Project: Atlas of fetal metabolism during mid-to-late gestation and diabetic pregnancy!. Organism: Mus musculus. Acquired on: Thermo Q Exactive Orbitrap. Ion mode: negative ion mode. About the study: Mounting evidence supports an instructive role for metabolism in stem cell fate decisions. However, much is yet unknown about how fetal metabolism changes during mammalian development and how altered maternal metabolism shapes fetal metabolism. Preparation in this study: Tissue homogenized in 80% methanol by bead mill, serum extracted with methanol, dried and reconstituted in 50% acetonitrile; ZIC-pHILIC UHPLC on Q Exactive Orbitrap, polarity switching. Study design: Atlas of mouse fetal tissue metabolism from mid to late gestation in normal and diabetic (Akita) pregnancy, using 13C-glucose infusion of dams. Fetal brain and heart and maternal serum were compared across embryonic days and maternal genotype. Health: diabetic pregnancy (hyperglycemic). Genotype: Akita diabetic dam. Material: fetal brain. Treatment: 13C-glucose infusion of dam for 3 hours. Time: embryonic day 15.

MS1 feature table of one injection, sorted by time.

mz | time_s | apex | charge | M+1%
151.0104 | 199 | 2.2e4 | - | -
346.0469 | 199 | 1.5e4 | - | -
154.9964 | 199 | 1.5e4 | - | -
218.1190 | 199 | 1.3e4 | - | -
382.1257 | 199 | 1.2e4 | - | -
212.0001 | 202 | 1.7e5 | - | -
392.0656 | 202 | 1.2e5 | 1 | 16
429.1876 | 202 | 1.1e5 | 1 | 17
132.0104 | 202 | 9.8e4 | - | -
202.0700 | 202 | 8.3e4 | - | -
218.1374 | 202 | 7.5e4 | - | -
218.0904 | 202 | 7.1e4 | - | -
158.0437 | 202 | 4.5e4 | - | -
258.9189 | 202 | 4.4e4 | - | -
459.1923 | 202 | 4.1e4 | - | -
218.0581 | 202 | 2.3e4 | - | -
171.0754 | 202 | 1.7e4 | - | -
188.0543 | 205 | 7.6e4 | - | -
400.0510 | 205 | 6.6e4 | 1 | 17
451.1694 | 205 | 3.8e4 | - | -
183.0274 | 205 | 3.5e4 | - | -
218.0871 | 205 | 2.6e4 | - | -
256.0572 | 205 | 2.5e4 | - | -
218.1866 | 205 | 2.2e4 | - | -
221.0280 | 205 | 2.0e4 | - | -
399.0548 | 205 | 1.8e4 | - | -
266.0873 | 205 | 1.7e4 | - | -
230.9840 | 205 | 1.7e4 | - | -
322.1052 | 205 | 1.4e4 | - | -
228.9297 | 205 | 1.3e4 | - | -
88.0385 | 209 | 8.8e4 | - | -
144.0280 | 209 | 6.1e4 | - | -
409.1796 | 209 | 6.0e4 | - | -
180.0393 | 209 | 5.2e4 | - | -
276.9295 | 209 | 3.3e4 | - | -
176.0000 | 209 | 2.6e4 | - | -
185.0100 | 209 | 2.0e4 | - | -
407.1435 | 209 | 1.6e4 | - | -
167.0134 | 212 | 2.6e4 | - | -
344.1436 | 212 | 1.8e4 | - | -
